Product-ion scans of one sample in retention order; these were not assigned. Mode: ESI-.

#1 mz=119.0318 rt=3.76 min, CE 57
75.0420 100
100.0149 5
101.0213 6
119.0318 16

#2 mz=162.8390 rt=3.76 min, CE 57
92.9959 10
118.9257 2
118.9923 12
142.9925 4
162.8392 100

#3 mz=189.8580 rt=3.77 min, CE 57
61.9883 29
101.9517 6
143.8650 100
145.9424 5
145.9610 5
161.8755 45
189.8576 13

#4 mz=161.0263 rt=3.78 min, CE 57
88.8730 6
99.9257 20
115.0208 100
116.9285 99
142.9245 17

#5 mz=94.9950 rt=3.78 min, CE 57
63.1927 14
79.9574 19
94.9951 100

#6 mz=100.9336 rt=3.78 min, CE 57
50.9688 35
100.9334 100

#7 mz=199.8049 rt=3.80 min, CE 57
162.8390 100
164.8360 93
181.2055 4
199.8049 91

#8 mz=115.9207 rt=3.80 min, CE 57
58.0829 4
58.7261 3
99.9258 81
106.1923 4
115.9206 100

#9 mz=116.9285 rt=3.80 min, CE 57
73.0295 100
99.0089 11
99.9258 70
100.9257 4
116.9285 89

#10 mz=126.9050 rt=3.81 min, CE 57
95.9849 1
126.9049 100

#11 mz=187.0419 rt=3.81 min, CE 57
61.9883 18
62.9194 3
75.0418 4
92.9954 7
102.8995 4
115.0207 68
116.9957 7
119.0328 4
141.8683 49
142.9640 8
159.8791 24
166.9935 4
187.0417 100

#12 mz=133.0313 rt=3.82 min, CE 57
52.2511 20
74.6278 21
81.7421 28
98.2830 25
115.0206 75
115.2969 25
115.9209 100
119.3721 22

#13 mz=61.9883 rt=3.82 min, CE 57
61.9883 100

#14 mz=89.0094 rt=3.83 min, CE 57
71.0137 100
87.0086 100

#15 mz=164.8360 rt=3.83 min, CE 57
69.3116 6
116.9953 6
133.3499 6
164.8361 100

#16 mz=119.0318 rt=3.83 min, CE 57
75.0420 100
101.0208 4
119.0318 22

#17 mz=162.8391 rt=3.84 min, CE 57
75.0902 2
87.9777 2
92.9956 10
106.8829 2
118.9247 2
118.9925 14
142.9920 5
162.8391 100

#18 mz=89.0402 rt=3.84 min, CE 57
71.0138 100
87.0089 75

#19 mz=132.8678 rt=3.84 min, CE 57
57.6627 6
93.7874 7
112.4622 7
115.0204 14
115.9207 30
132.8680 100

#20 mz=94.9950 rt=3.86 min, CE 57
59.0634 14
76.9704 28
94.9950 100

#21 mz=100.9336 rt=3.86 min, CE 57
99.9258 100
100.9262 6
100.9336 11

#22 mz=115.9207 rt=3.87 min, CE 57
71.8547 3
73.5024 3
99.9258 62
105.7992 3
115.9206 100

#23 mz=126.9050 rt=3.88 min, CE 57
74.9077 2
111.9671 2
124.9332 2
126.9050 100

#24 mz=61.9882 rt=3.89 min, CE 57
61.9883 100

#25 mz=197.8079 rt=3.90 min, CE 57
61.9881 3
160.8421 38
162.8390 100
197.8078 69

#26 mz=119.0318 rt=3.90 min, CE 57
75.0420 100
100.0150 3
101.0215 6
119.0318 20

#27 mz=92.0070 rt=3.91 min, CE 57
63.3516 100

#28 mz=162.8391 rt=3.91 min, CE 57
92.9958 11
104.9992 2
118.9926 20
142.9926 3
162.8391 100

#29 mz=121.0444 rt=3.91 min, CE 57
50.4215 11
64.4030 11
77.0546 100
79.6283 12
91.2509 12
108.6963 11
112.1723 10
112.6454 11

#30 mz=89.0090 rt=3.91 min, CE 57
71.0138 100
87.0087 68

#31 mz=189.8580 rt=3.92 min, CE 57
61.9882 42
101.9516 5
143.8651 100
144.9572 5
145.9611 5
161.8758 56
189.8579 17

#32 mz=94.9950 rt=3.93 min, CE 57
59.9472 17
76.9701 18
94.9949 100

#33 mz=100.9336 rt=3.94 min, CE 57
53.8927 34
100.9333 100

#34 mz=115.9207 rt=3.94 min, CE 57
70.5389 4
82.8225 4
83.4739 4
90.3972 4
99.9257 74
115.9207 100

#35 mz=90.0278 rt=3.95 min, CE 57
56.0625 18
90.0277 100

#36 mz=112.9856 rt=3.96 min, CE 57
68.9957 100
112.9855 4

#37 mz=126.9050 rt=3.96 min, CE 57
65.9067 1
68.0868 1
126.9049 100

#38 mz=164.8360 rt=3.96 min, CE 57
51.1640 5
52.8079 5
56.9937 6
60.6607 5
111.7194 5
137.9427 6
164.8361 100

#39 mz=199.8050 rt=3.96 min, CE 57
61.9885 5
97.9115 4
162.8391 89
164.8362 74
199.8051 100

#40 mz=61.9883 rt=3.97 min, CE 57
61.9883 100

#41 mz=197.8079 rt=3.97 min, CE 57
61.9882 6
158.0056 3
160.8421 44
162.8390 100
197.8080 81

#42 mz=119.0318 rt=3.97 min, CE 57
75.0420 100
101.0213 5
119.0317 21

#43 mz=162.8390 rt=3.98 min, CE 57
92.9958 11
118.9923 19
142.9923 5
162.8391 100

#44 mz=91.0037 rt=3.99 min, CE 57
84.0124 100

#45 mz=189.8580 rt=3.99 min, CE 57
61.9883 41
98.1012 4
101.9516 8
143.8651 100
145.9418 5
161.8757 56
189.8581 16

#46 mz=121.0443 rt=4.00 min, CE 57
77.0545 100
110.0459 13
121.0443 19

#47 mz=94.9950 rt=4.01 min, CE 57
55.0201 16
76.9700 24
79.9577 18
94.9951 100

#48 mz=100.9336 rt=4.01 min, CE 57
99.9258 100
100.9257 10
100.9334 11

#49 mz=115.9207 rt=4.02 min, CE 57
62.9433 3
99.9258 62
115.9206 100

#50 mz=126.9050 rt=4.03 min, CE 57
54.1399 1
54.6340 1
54.9830 1
56.3086 1
60.3554 1
66.5495 2
67.3645 1
85.6520 1
88.6110 2
126.9049 100

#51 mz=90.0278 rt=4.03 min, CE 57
58.4728 24
90.0279 100

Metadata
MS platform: Thermo Q Exactive HF hybrid Orbitrap
Run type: blank
Dataset: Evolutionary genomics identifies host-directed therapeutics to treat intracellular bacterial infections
